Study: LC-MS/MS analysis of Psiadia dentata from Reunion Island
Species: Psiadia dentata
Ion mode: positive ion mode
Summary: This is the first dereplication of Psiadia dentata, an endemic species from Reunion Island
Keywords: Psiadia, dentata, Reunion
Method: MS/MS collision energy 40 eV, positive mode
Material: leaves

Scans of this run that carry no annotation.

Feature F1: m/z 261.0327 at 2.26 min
55.054 (27), 55.936 (14), 56.964 (86), 84.959 (68), 91.055 (33), 98.976 (55), 105.070 (25), 117.070 (20), 120.980 (39), 134.997 (21), 138.991 (100), 149.013 (20), 153.007 (75), 165.011 (21), 166.952 (15), 167.021 (22), 184.920 (15), 190.957 (17), 194.950 (37), 199.930 (21), 200.932 (16), 246.909 (15)

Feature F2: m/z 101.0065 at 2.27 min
44.980 (6), 46.995 (3), 55.935 (23), 56.965 (100), 57.935 (9), 58.961 (4), 62.928 (4), 62.990 (25), 72.937 (4), 74.975 (3), 77.016 (4), 77.989 (4), 79.018 (6), 86.994 (8), 88.023 (8), 90.947 (7), 92.985 (8), 95.021 (6), 95.997 (5), 97.008 (48), 97.029 (3), 99.006 (4)

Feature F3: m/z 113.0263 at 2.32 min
53.940 (2), 55.934 (41), 56.050 (3), 56.935 (2), 56.965 (29), 57.935 (23), 59.931 (8), 62.928 (3), 71.953 (2), 72.937 (14), 74.931 (3), 90.947 (15), 92.986 (3), 95.019 (2), 97.008 (5), 97.983 (3), 98.954 (3), 99.947 (2), 106.963 (4), 108.958 (100), 109.958 (4), 110.960 (2)

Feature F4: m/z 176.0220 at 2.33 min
55.054 (8), 55.934 (10), 56.965 (79), 65.039 (10), 74.931 (14), 84.959 (18), 91.054 (100), 92.900 (26), 97.008 (58), 103.053 (10), 108.958 (36), 110.996 (10), 115.054 (48), 120.980 (8), 125.960 (11), 126.969 (15), 128.924 (10), 138.991 (26), 144.934 (8), 146.932 (33), 146.972 (8), 152.021 (8)

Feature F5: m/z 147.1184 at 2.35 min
45.034 (5), 56.049 (44), 56.965 (34), 58.065 (9), 62.929 (100), 64.927 (49), 70.065 (28), 71.952 (5), 83.060 (4), 88.075 (8), 91.054 (6), 97.008 (80), 98.950 (37), 99.003 (17), 99.091 (37), 100.948 (14), 108.958 (7), 110.996 (4), 115.054 (5), 116.967 (4), 121.966 (7), 126.968 (4)

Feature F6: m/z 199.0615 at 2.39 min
53.039 (17), 55.934 (100), 56.965 (30), 67.054 (11), 71.929 (11), 72.937 (17), 79.054 (20), 81.070 (22), 90.947 (19), 91.054 (62), 97.007 (57), 105.069 (13), 108.958 (98), 123.945 (19), 125.002 (13), 125.961 (53), 126.969 (59), 131.974 (13), 146.961 (19), 174.985 (27), 176.980 (11), 194.992 (10)

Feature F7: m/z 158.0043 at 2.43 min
55.935 (14), 56.965 (9), 70.065 (5), 71.929 (2), 72.937 (5), 74.931 (7), 76.928 (3), 78.996 (2), 90.948 (5), 91.054 (2), 97.008 (100), 106.963 (3), 108.958 (28), 125.003 (2), 125.961 (10), 126.969 (15), 128.962 (3)

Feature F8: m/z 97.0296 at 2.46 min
52.020 (11), 52.026 (12), 53.939 (19), 54.034 (9), 55.051 (11), 55.934 (88), 56.965 (100), 57.935 (22), 59.931 (13), 62.990 (39), 65.926 (17), 68.048 (10), 72.938 (20), 79.005 (17), 81.933 (10), 86.993 (39), 89.964 (11), 90.946 (25), 91.053 (11), 93.957 (14), 95.009 (10), 95.020 (58)

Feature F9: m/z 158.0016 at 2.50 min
55.935 (14), 56.050 (3), 56.965 (7), 70.065 (5), 71.929 (3), 72.937 (6), 74.931 (7), 76.928 (2), 78.997 (4), 90.948 (6), 91.055 (2), 97.007 (100), 106.963 (2), 108.958 (33), 120.023 (2), 125.003 (4), 125.961 (11), 126.969 (15)

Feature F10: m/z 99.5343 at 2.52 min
44.979 (3), 51.023 (5), 53.939 (7), 54.938 (4), 55.019 (5), 55.934 (51), 56.965 (100), 57.935 (17), 58.955 (3), 59.931 (9), 62.990 (27), 66.024 (4), 70.013 (4), 72.937 (10), 74.975 (6), 77.988 (8), 86.993 (18), 90.948 (9), 92.986 (5), 95.020 (4), 95.998 (7), 97.008 (46)

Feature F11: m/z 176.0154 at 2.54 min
53.038 (9), 55.935 (12), 56.965 (98), 65.039 (11), 71.952 (9), 74.931 (15), 84.960 (17), 90.948 (9), 91.054 (100), 92.900 (27), 92.986 (11), 97.007 (88), 103.055 (13), 108.958 (23), 115.054 (78), 125.960 (11), 125.983 (9), 126.968 (14), 128.921 (10), 138.992 (16), 146.932 (32), 152.023 (18)

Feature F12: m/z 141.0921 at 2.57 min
45.034 (4), 53.039 (3), 55.055 (14), 55.935 (7), 56.943 (6), 56.965 (100), 67.935 (3), 71.953 (3), 74.975 (5), 80.944 (3), 90.947 (5), 92.986 (9), 97.008 (18), 107.973 (2), 108.958 (32), 110.996 (12), 112.985 (2), 116.966 (18), 125.984 (6), 126.969 (16), 136.954 (4), 138.993 (3)

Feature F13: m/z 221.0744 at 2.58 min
55.054 (45), 56.965 (100), 57.070 (18), 67.053 (20), 79.054 (19), 81.070 (21), 84.960 (51), 91.054 (28), 93.069 (19), 95.085 (21), 102.970 (12), 105.069 (35), 108.958 (28), 110.997 (22), 119.086 (29), 120.980 (13), 126.969 (24), 131.086 (11), 138.991 (93), 153.008 (15), 155.981 (20), 165.007 (11)

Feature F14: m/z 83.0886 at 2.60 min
44.982 (3), 46.975 (7), 48.991 (5), 49.961 (5), 54.034 (6), 55.018 (3), 55.934 (29), 56.051 (4), 56.965 (100), 58.997 (3), 65.927 (3), 71.951 (8), 74.975 (13)

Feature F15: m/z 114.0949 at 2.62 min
44.980 (4), 53.939 (4), 55.054 (4), 55.935 (52), 56.965 (15), 57.935 (7), 59.930 (8), 60.932 (2), 62.990 (5), 63.943 (4), 71.951 (3), 72.937 (9), 74.931 (5), 77.008 (3), 90.947 (10), 95.019 (25), 97.007 (9), 97.017 (4), 98.950 (2), 106.964 (4), 108.958 (100), 110.963 (3)

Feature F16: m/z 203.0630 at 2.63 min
55.055 (9), 55.934 (6), 56.965 (73), 57.070 (4), 71.952 (9), 79.053 (4), 81.070 (4), 84.959 (50), 89.962 (4), 91.054 (6), 97.007 (5), 102.970 (9), 105.069 (7), 108.959 (10), 110.996 (7), 120.981 (25), 125.960 (3), 125.983 (13), 126.968 (7), 138.991 (100), 149.985 (4), 174.985 (7)

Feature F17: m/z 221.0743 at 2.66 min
55.055 (58), 56.965 (99), 57.070 (29), 67.054 (15), 79.021 (12), 79.054 (36), 81.069 (22), 84.959 (34), 91.054 (58), 93.069 (26), 95.086 (16), 97.008 (12), 105.070 (23), 107.085 (19), 110.995 (12), 117.071 (12), 119.086 (20), 120.981 (20), 126.969 (27), 129.070 (12), 138.991 (100), 153.007 (18)

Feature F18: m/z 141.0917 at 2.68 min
55.054 (10), 55.934 (14), 56.943 (9), 56.965 (100), 71.952 (9), 74.976 (6), 80.945 (6), 90.947 (10), 92.986 (5), 97.007 (34), 107.973 (4), 108.959 (46), 110.997 (9), 112.986 (7), 115.969 (6), 116.966 (31), 125.983 (7), 126.968 (29), 131.954 (4), 135.947 (5), 136.953 (6), 138.992 (9)

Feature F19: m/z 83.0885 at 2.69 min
48.990 (2), 54.033 (2), 55.935 (14), 56.965 (100), 56.994 (3), 57.056 (2), 58.997 (2), 65.993 (3), 71.952 (25), 72.936 (4), 74.976 (4), 78.976 (3), 79.974 (2)

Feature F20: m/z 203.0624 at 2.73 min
55.055 (11), 55.935 (13), 56.965 (83), 67.054 (13), 79.054 (15), 81.070 (11), 84.960 (42), 91.054 (28), 92.985 (7), 93.069 (8), 97.007 (8), 102.970 (12), 105.069 (19), 108.959 (30), 118.944 (8), 120.981 (19), 125.984 (10), 126.968 (18), 136.954 (8), 138.992 (100), 149.985 (8), 174.986 (16)

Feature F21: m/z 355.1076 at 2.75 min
89.038 (7), 107.048 (2), 117.034 (10), 135.044 (25), 136.047 (3), 145.028 (17), 163.039 (100), 164.042 (11)

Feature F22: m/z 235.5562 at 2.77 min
55.935 (18), 56.965 (100), 58.960 (68), 84.959 (26), 89.039 (90), 91.053 (20), 93.070 (14), 105.071 (20), 107.050 (20), 117.034 (50), 124.991 (20), 135.044 (72), 138.992 (55), 143.001 (18), 145.028 (20), 161.012 (33), 163.040 (47), 179.024 (19), 186.935 (15), 203.023 (17), 203.938 (37), 204.946 (18)

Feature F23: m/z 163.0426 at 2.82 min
53.039 (11), 56.965 (100), 65.039 (16), 71.951 (32), 74.932 (9), 74.975 (9), 79.053 (9), 80.945 (22), 84.959 (40), 89.039 (12), 91.055 (21), 97.007 (39), 108.959 (23), 110.997 (14), 114.970 (9), 115.970 (9), 116.966 (68), 120.981 (10), 125.983 (23), 126.968 (14), 131.954 (9), 138.991 (65)

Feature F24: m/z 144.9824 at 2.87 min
56.049 (25), 56.965 (44), 58.065 (9), 62.929 (100), 64.927 (42), 70.065 (27), 71.952 (13), 84.959 (7), 88.076 (4), 91.054 (4), 97.007 (60), 98.950 (33), 99.003 (17), 99.092 (26), 100.948 (17), 107.974 (4), 117.014 (4), 121.966 (6), 123.964 (5), 125.984 (11), 126.969 (4), 138.991 (15)

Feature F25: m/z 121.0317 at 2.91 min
51.023 (13), 53.003 (9), 53.039 (17), 55.934 (100), 56.965 (74), 62.929 (37), 62.990 (39), 64.928 (12), 80.051 (13), 86.993 (44), 87.992 (10), 90.948 (9), 95.008 (9), 95.020 (9), 96.995 (10), 97.008 (37), 99.003 (13), 99.948 (11), 108.958 (49), 110.996 (12), 115.006 (9), 117.959 (25)

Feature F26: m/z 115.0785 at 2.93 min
44.980 (4), 53.938 (3), 55.934 (64), 56.048 (3), 56.965 (29), 57.057 (2), 57.934 (9), 58.066 (18), 59.930 (4), 62.929 (7), 62.990 (4), 63.942 (3), 70.067 (3), 72.937 (23), 74.931 (11), 88.978 (7), 90.948 (14), 97.007 (25), 97.984 (4), 100.949 (4), 108.958 (100), 109.959 (4)

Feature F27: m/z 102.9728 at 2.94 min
45.034 (3), 51.021 (5), 56.050 (5), 56.965 (100), 58.065 (4), 58.960 (6), 62.929 (6), 62.991 (5), 66.032 (3), 74.975 (7), 79.973 (8), 86.993 (3), 87.905 (5), 87.980 (3), 88.978 (19), 92.985 (9), 95.019 (6), 96.986 (3), 97.008 (54), 97.984 (17), 98.947 (3), 99.003 (7)

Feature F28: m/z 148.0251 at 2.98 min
45.034 (15), 55.935 (10), 56.050 (67), 56.965 (54), 58.065 (12), 62.929 (23), 64.927 (90), 65.039 (10), 70.065 (47), 84.068 (8), 88.077 (8), 91.054 (12), 97.007 (100), 98.951 (11), 99.003 (17), 99.092 (67), 100.948 (40), 108.958 (15), 123.014 (26), 123.964 (8), 126.969 (8), 138.992 (11)

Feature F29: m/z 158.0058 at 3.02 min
55.934 (14), 56.965 (8), 70.065 (4), 71.929 (3), 72.937 (6), 74.931 (7), 76.928 (3), 78.997 (3), 88.076 (3), 90.948 (8), 97.007 (100), 106.962 (2), 108.958 (24), 120.023 (2), 125.002 (3), 125.961 (9), 126.968 (14)

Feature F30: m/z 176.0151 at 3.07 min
55.935 (13), 56.965 (100), 74.930 (14), 74.975 (8), 91.054 (98), 92.900 (27), 92.986 (10), 97.007 (72), 104.908 (7), 105.070 (10), 108.959 (29), 110.997 (10), 115.054 (60), 117.070 (9), 125.005 (8), 126.969 (13), 128.923 (8), 138.033 (10), 138.992 (15), 144.935 (15), 146.932 (28), 152.024 (9)

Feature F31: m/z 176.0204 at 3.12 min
55.935 (8), 56.965 (64), 65.038 (8), 74.931 (18), 74.976 (6), 76.929 (8), 84.960 (6), 91.054 (100), 92.900 (18), 97.007 (49), 104.908 (6), 108.959 (12), 110.998 (8), 115.054 (38), 125.982 (8), 126.968 (10), 128.921 (8), 138.035 (8), 138.991 (17), 144.935 (6), 146.932 (18), 146.973 (6)

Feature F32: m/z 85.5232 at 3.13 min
53.001 (5), 53.940 (12), 55.001 (4), 55.934 (47), 56.050 (5), 56.965 (100), 60.995 (5), 71.953 (46), 72.937 (5), 74.974 (9), 78.007 (4), 79.004 (10)

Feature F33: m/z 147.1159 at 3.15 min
56.050 (44), 56.965 (33), 58.065 (10), 62.929 (100), 64.927 (48), 65.039 (4), 70.065 (27), 78.998 (4), 88.075 (4), 91.053 (5), 97.007 (82), 98.950 (42), 99.003 (24), 99.092 (31), 100.095 (4), 100.948 (20), 105.046 (4), 108.958 (4), 110.995 (4), 115.056 (4), 117.014 (7), 121.966 (7)

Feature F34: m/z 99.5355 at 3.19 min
44.979 (3), 55.934 (36), 56.935 (3), 56.965 (100), 57.935 (9), 58.960 (4), 59.931 (5), 62.990 (35), 63.998 (2), 72.937 (5), 74.975 (8), 77.987 (5), 79.017 (4), 79.945 (2), 86.993 (17), 90.948 (13), 92.987 (5), 93.955 (3), 94.004 (2), 95.998 (11), 97.007 (25), 97.029 (2)

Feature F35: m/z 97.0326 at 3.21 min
51.984 (8), 53.939 (11), 55.934 (100), 56.050 (7), 56.965 (90), 57.936 (11), 58.998 (7), 60.954 (8), 62.991 (17), 63.929 (11), 65.924 (10), 69.997 (8), 72.937 (15), 74.975 (21), 77.008 (19), 77.988 (12), 79.006 (16), 81.939 (11), 86.994 (26), 90.947 (17), 92.986 (8), 95.019 (61)

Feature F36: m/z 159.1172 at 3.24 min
45.034 (2), 55.934 (10), 56.965 (9), 70.065 (5), 71.929 (2), 72.937 (5), 74.931 (6), 76.928 (2), 78.997 (3), 90.948 (4), 97.007 (100), 108.958 (24), 125.002 (3), 125.961 (7), 126.969 (13)

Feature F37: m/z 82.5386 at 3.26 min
46.975 (4), 48.987 (4), 53.039 (6), 53.939 (4), 55.935 (22), 56.965 (100), 57.934 (6), 58.969 (5), 58.998 (7), 59.930 (3), 60.958 (8), 62.989 (7), 71.928 (4), 71.952 (29), 74.975 (15), 79.975 (6)

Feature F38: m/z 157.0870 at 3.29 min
55.934 (10), 56.965 (9), 70.065 (3), 72.937 (5), 74.931 (6), 76.928 (2), 78.997 (3), 90.947 (5), 97.007 (100), 108.958 (25), 120.023 (3), 125.003 (3), 125.961 (7), 126.968 (11), 146.972 (2)

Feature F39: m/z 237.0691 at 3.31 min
55.055 (42), 55.934 (22), 56.965 (85), 58.961 (100), 81.070 (21), 84.959 (33), 91.054 (39), 93.070 (20), 95.087 (18), 105.070 (27), 108.958 (24), 112.992 (19), 115.053 (18), 117.070 (18), 119.087 (22), 120.981 (24), 128.061 (18), 131.974 (18), 138.992 (60), 174.985 (26), 203.938 (63), 204.944 (60)

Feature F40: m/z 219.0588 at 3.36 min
55.055 (19), 56.965 (100), 79.055 (13), 84.960 (26), 91.054 (20), 92.986 (10), 93.070 (10), 97.008 (10), 105.070 (17), 107.085 (11), 108.958 (20), 109.101 (11), 110.997 (11), 119.086 (12), 120.031 (13), 120.982 (23), 125.985 (9), 138.991 (68), 152.023 (12), 153.008 (10), 167.024 (10), 194.944 (16)

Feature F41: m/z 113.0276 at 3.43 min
53.939 (4), 55.934 (65), 56.934 (5), 56.965 (42), 57.935 (25), 59.930 (10), 62.929 (5), 62.990 (4), 66.937 (3), 72.937 (16), 74.931 (5), 90.947 (19), 93.955 (4), 95.953 (3), 97.984 (3), 98.950 (3), 99.949 (4), 106.964 (7), 107.963 (4), 108.958 (100), 109.959 (8), 110.997 (6)

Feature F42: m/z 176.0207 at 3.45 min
53.038 (7), 55.935 (10), 56.965 (88), 74.930 (18), 74.975 (9), 76.929 (7), 84.960 (9), 91.055 (100), 92.900 (18), 97.008 (65), 104.909 (9), 108.958 (19), 109.978 (8), 115.055 (50), 117.069 (7), 125.961 (9), 125.983 (10), 126.969 (12), 136.954 (7), 138.991 (25), 146.933 (27), 152.023 (10)

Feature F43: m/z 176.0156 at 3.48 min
55.935 (10), 56.965 (83), 74.931 (20), 84.960 (10), 90.946 (8), 91.054 (100), 92.901 (30), 92.986 (9), 97.007 (59), 104.908 (11), 105.069 (9), 108.958 (24), 109.977 (9), 110.996 (16), 115.054 (50), 119.894 (10), 125.984 (14), 126.968 (16), 134.013 (9), 138.991 (29), 146.932 (41), 153.007 (9)

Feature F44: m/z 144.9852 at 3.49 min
56.050 (43), 56.965 (46), 58.065 (9), 62.929 (100), 64.927 (40), 70.065 (27), 71.951 (17), 78.997 (5), 84.068 (7), 84.960 (8), 88.075 (8), 97.008 (66), 98.950 (29), 99.003 (16), 99.092 (35), 100.948 (19), 107.973 (6), 108.958 (7), 117.013 (8), 121.965 (7), 125.983 (12), 138.991 (13)

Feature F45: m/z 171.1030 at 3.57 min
55.934 (5), 56.965 (39), 71.952 (7), 78.997 (5), 84.960 (9), 90.903 (27), 91.054 (8), 97.007 (100), 99.003 (9), 108.915 (5), 108.958 (7), 115.055 (11), 120.981 (4), 125.002 (4), 125.961 (8), 126.926 (10), 126.969 (5), 138.991 (17), 141.969 (4), 142.984 (4), 144.935 (31), 150.975 (5)

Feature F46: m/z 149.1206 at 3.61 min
45.034 (7), 53.039 (7), 56.050 (46), 56.965 (55), 58.065 (11), 59.050 (11), 62.929 (11), 64.927 (84), 68.952 (6), 70.065 (46), 88.075 (10), 91.055 (15), 92.986 (8), 97.008 (100), 99.003 (16), 99.092 (43), 100.948 (25), 105.005 (7), 110.996 (8), 116.965 (14), 123.013 (38), 123.964 (7)

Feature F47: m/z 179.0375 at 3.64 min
55.934 (6), 56.965 (51), 65.038 (7), 67.054 (7), 79.054 (11), 81.070 (5), 84.959 (5), 89.038 (11), 91.055 (100), 92.058 (7), 92.985 (6), 97.007 (12), 106.963 (8), 108.958 (10), 115.054 (68), 116.059 (14), 117.070 (6), 126.969 (9), 138.990 (17), 153.008 (5), 174.985 (28), 176.981 (6)

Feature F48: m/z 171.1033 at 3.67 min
55.935 (5), 56.965 (49), 71.952 (6), 78.997 (8), 79.054 (5), 84.960 (10), 90.903 (17), 91.054 (6), 97.008 (100), 99.003 (8), 108.913 (5), 108.958 (6), 115.054 (9), 120.024 (6), 122.020 (5), 125.003 (5), 125.961 (8), 125.984 (7), 126.925 (8), 138.991 (21), 142.985 (5), 144.935 (29)

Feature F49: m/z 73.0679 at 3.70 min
49.988 (43), 55.935 (80), 58.998 (100)

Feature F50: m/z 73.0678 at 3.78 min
55.935 (53), 56.965 (43), 58.998 (100)

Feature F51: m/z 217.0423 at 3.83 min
53.038 (15), 56.965 (100), 79.054 (27), 81.070 (17), 84.960 (27), 91.055 (34), 92.900 (20), 93.070 (15), 98.975 (32), 105.070 (28), 115.053 (17), 132.901 (13), 134.997 (35), 138.992 (60), 144.935 (15), 146.933 (26), 153.008 (33), 167.023 (14), 174.984 (23), 190.954 (16), 194.946 (15), 208.964 (15)

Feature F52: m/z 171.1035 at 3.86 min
56.965 (39), 71.952 (6), 78.997 (10), 79.055 (4), 84.960 (10), 90.903 (20), 91.054 (5), 97.008 (100), 99.003 (9), 108.959 (6), 115.053 (10), 120.023 (4), 120.981 (5), 125.003 (5), 125.960 (9), 125.984 (5), 126.925 (10), 138.991 (19), 142.985 (4), 144.934 (22), 150.974 (4), 159.981 (5)

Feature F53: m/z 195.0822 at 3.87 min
45.034 (40), 53.039 (22), 56.965 (77), 67.055 (23), 74.931 (43), 77.039 (21), 79.054 (31), 81.070 (22), 91.054 (88), 95.049 (19), 97.008 (19), 105.069 (34), 107.049 (100), 108.052 (22), 115.054 (24), 123.965 (19), 128.961 (21), 135.044 (28), 138.991 (27), 150.033 (26), 153.006 (26), 174.985 (50)

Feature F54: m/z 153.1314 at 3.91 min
45.034 (11), 53.038 (17), 55.054 (14), 56.965 (95), 64.927 (12), 65.039 (22), 67.054 (12), 71.951 (10), 74.931 (18), 79.053 (11), 90.947 (11), 91.054 (20), 97.007 (38), 100.947 (10), 108.958 (54), 113.979 (10), 118.034 (13), 123.014 (100), 124.015 (21), 125.012 (19), 125.961 (11), 126.969 (31)

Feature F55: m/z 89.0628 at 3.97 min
53.013 (3), 53.939 (4), 55.935 (100), 56.965 (27), 57.935 (11), 59.930 (3), 61.029 (4), 62.990 (5), 72.937 (5)

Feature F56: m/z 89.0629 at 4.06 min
53.013 (2), 53.939 (6), 54.937 (3), 55.934 (100), 55.980 (2), 56.935 (2), 56.965 (28), 57.935 (6), 59.929 (3), 62.990 (3), 72.937 (10), 74.975 (3), 81.937 (5)

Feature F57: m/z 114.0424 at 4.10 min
53.002 (3), 53.013 (3), 53.939 (5), 55.054 (4), 55.935 (78), 56.934 (3), 56.965 (42), 57.934 (9), 59.930 (15), 62.991 (3), 64.928 (4), 70.066 (3), 72.937 (18), 74.931 (25), 88.979 (7), 90.947 (17), 97.008 (14), 106.963 (9), 108.959 (100), 109.958 (4), 110.959 (4), 110.998 (4)

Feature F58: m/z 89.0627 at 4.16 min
53.939 (5), 55.935 (100), 56.935 (2), 56.965 (28), 57.935 (8), 72.938 (6), 81.937 (5)

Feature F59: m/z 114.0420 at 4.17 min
55.935 (56), 56.965 (31), 57.934 (4), 58.065 (3), 59.930 (5), 60.958 (4), 62.929 (3), 62.991 (7), 64.927 (2), 70.065 (3), 72.937 (10), 74.931 (5), 88.978 (5), 90.947 (10), 92.941 (3), 92.985 (4), 95.018 (3), 97.009 (7), 98.950 (4), 100.944 (2), 108.958 (100), 110.957 (3)

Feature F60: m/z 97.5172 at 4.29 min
44.980 (16), 51.023 (18), 53.038 (7), 53.939 (10), 55.934 (97), 56.059 (6), 56.965 (100), 57.935 (25), 60.997 (8), 61.011 (6), 62.990 (81), 63.997 (12), 64.996 (6), 71.951 (16), 72.937 (12), 74.976 (12), 77.987 (13), 86.994 (50), 90.946 (17), 92.986 (10), 95.020 (16), 95.998 (22)
